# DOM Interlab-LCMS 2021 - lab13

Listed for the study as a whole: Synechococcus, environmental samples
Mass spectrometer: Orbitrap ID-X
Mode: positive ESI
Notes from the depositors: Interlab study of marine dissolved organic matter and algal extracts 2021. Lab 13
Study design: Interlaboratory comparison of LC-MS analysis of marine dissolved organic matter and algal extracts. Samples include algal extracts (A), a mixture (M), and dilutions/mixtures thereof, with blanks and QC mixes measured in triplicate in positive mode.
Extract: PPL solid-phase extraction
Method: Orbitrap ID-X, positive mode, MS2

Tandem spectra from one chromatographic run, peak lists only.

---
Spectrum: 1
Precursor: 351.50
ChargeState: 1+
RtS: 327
peak_mz: [351.50,351.54,319.45,351.58,199.24,320.43,334.46,291.42,333.48,292.41]
RelativeIntensity: [999,989,417,281,241,230,228,195,187,175]

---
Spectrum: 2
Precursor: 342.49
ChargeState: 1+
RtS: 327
peak_mz: [342.55,342.51,342.57,87.13,325.45,307.42,342.53,279.40,279.34,261.37]
RelativeIntensity: [999,435,340,288,256,240,222,146,134,131]

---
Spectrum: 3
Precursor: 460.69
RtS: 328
peak_mz: [103.14,460.69,425.57,460.66,89.15,133.22,147.21,393.51,443.65,235.35]
RelativeIntensity: [999,287,215,210,198,190,148,145,140,135]

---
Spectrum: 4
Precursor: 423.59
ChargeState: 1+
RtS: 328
peak_mz: [423.60,423.63,391.54,405.57,406.55,423.55,407.54,389.51,405.53,423.67]
RelativeIntensity: [999,802,370,350,320,210,172,164,151,137]

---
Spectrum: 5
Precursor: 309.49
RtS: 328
peak_mz: [86.18,309.49,196.29,138.23,309.53,179.25,309.45,136.21,59.11,277.43]
RelativeIntensity: [999,901,566,434,344,309,309,278,247,220]

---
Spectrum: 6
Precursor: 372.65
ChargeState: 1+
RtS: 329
peak_mz: [117.17,372.65,89.15,355.55,242.42,133.22,114.20,259.46,372.59,161.24]
RelativeIntensity: [999,800,300,295,263,244,200,200,127,105]

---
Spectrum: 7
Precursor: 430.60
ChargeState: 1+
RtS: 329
peak_mz: [395.53,413.55,377.50,430.65,349.47,335.44,430.62,367.50,363.47,317.42]
RelativeIntensity: [999,547,520,494,494,414,347,342,339,328]

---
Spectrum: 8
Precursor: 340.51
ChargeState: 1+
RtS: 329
peak_mz: [340.51,88.13,340.55,203.31,103.14,340.59,175.29,280.43,340.48,208.33]
RelativeIntensity: [999,705,569,297,258,205,195,193,148,147]

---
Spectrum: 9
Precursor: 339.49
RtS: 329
peak_mz: [88.13,339.53,339.49,203.31,307.43,322.45,175.29,280.43,308.42,262.37]
RelativeIntensity: [999,883,598,461,398,398,286,276,273,245]

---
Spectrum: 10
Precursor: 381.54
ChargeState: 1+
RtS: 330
peak_mz: [381.58,381.54,349.49,364.50,350.47,363.51,381.62,322.45,332.44,304.42]
RelativeIntensity: [999,642,265,253,174,140,140,134,129,125]

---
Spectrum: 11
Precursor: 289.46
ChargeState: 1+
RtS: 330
peak_mz: [86.18,146.26,84.13,144.21,272.42,289.46,212.34,69.14,184.32]
RelativeIntensity: [999,715,359,149,135,135,107,54,44]

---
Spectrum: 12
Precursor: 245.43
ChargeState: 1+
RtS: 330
peak_mz: [72.15,146.26,86.18,55.11,245.43]
RelativeIntensity: [999,533,386,90,56]

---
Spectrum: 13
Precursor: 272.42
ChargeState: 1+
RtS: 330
peak_mz: [272.42,212.34,69.14,272.43,144.21,272.47,272.45,170.25,272.49,237.35]
RelativeIntensity: [999,938,614,604,552,251,148,144,125,101]

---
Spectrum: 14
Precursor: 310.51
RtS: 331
peak_mz: [310.51,120.20,121.20,181.28,180.28,236.40,84.13,310.47,310.54,138.23]
RelativeIntensity: [999,173,162,125,85,54,42,39,39,34]

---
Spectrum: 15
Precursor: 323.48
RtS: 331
peak_mz: [120.20,176.27,323.48,144.21,323.52,116.19,84.13,158.24,291.42,263.40]
RelativeIntensity: [999,995,357,353,291,279,151,82,73,72]

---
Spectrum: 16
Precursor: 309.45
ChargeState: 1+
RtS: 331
peak_mz: [120.20,180.28,84.13,196.29,309.45,121.18,86.18,186.28,292.41,309.49]
RelativeIntensity: [999,684,165,91,90,84,82,81,77,69]

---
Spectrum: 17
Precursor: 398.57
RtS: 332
peak_mz: [363.50,398.58,398.54,363.47,398.61,381.50,380.51,381.53,366.48,345.48]
RelativeIntensity: [999,976,814,729,719,692,632,591,554,489]

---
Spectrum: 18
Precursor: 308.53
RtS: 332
peak_mz: [120.20,180.28,84.13,308.53,308.49,308.45,186.28,121.18,292.41,196.29]
RelativeIntensity: [999,708,179,140,99,75,75,74,74,63]

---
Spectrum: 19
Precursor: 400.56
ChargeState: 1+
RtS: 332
peak_mz: [365.49,383.51,400.61,365.52,319.43,347.46,333.43,337.46,305.40,351.46]
RelativeIntensity: [999,709,583,525,452,437,427,419,371,359]

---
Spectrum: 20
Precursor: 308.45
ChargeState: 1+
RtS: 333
peak_mz: [120.20,180.28,308.53,308.49,308.45,84.13,276.40,290.43,216.32,264.49]
RelativeIntensity: [999,708,417,374,313,166,106,104,104,99]

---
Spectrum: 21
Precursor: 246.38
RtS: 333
peak_mz: [246.43,246.39,72.15,153.21,246.38,246.36,211.31,147.27,193.28,73.16]
RelativeIntensity: [999,671,261,220,195,153,152,112,109,108]

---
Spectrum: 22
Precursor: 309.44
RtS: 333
peak_mz: [120.20,180.28,309.49,84.13,309.45,292.41,121.18,186.28,196.29,86.18]
RelativeIntensity: [999,716,165,159,138,116,81,76,73,59]

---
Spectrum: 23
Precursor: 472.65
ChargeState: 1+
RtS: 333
peak_mz: [437.58,419.55,455.61,437.61,423.55,377.50,419.59,405.52,359.47,472.68]
RelativeIntensity: [999,636,565,496,477,475,463,458,440,434]

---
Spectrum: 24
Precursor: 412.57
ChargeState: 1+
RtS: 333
peak_mz: [412.61,377.50,395.53,412.57,377.53,394.54,317.42,412.64,331.45,363.47]
RelativeIntensity: [999,769,631,528,368,364,355,350,302,292]

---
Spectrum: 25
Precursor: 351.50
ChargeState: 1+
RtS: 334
peak_mz: [319.45,351.50,351.54,351.58,334.46,320.45,291.42,245.33,320.43,259.36]
RelativeIntensity: [999,585,559,188,156,134,113,111,111,107]

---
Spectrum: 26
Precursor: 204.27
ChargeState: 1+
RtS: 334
peak_mz: [162.22,204.27,204.38,190.24,204.34,130.19,204.30]
RelativeIntensity: [999,388,176,161,121,95,62]

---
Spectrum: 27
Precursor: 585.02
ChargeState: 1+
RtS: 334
peak_mz: [585.02,289.46,173.54,471.82,114.20,146.26,566.99,358.63,322.57,453.79]
RelativeIntensity: [999,101,84,80,70,63,62,51,45,45]

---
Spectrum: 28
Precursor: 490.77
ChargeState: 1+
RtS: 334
peak_mz: [103.14,89.15,133.22,473.73,87.13,490.66,177.29,490.73,474.73,147.21]
RelativeIntensity: [999,792,651,495,283,214,179,169,167,148]

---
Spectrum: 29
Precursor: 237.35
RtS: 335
peak_mz: [59.11,103.18,237.40,237.35,177.27,177.28,237.39,135.21,205.30,149.24]
RelativeIntensity: [999,733,380,209,134,108,106,85,81,76]

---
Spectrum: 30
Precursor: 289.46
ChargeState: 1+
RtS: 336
peak_mz: [86.18,146.26,84.13,272.42,289.46,144.21,212.34,116.19]
RelativeIntensity: [999,824,416,162,158,144,114,47]
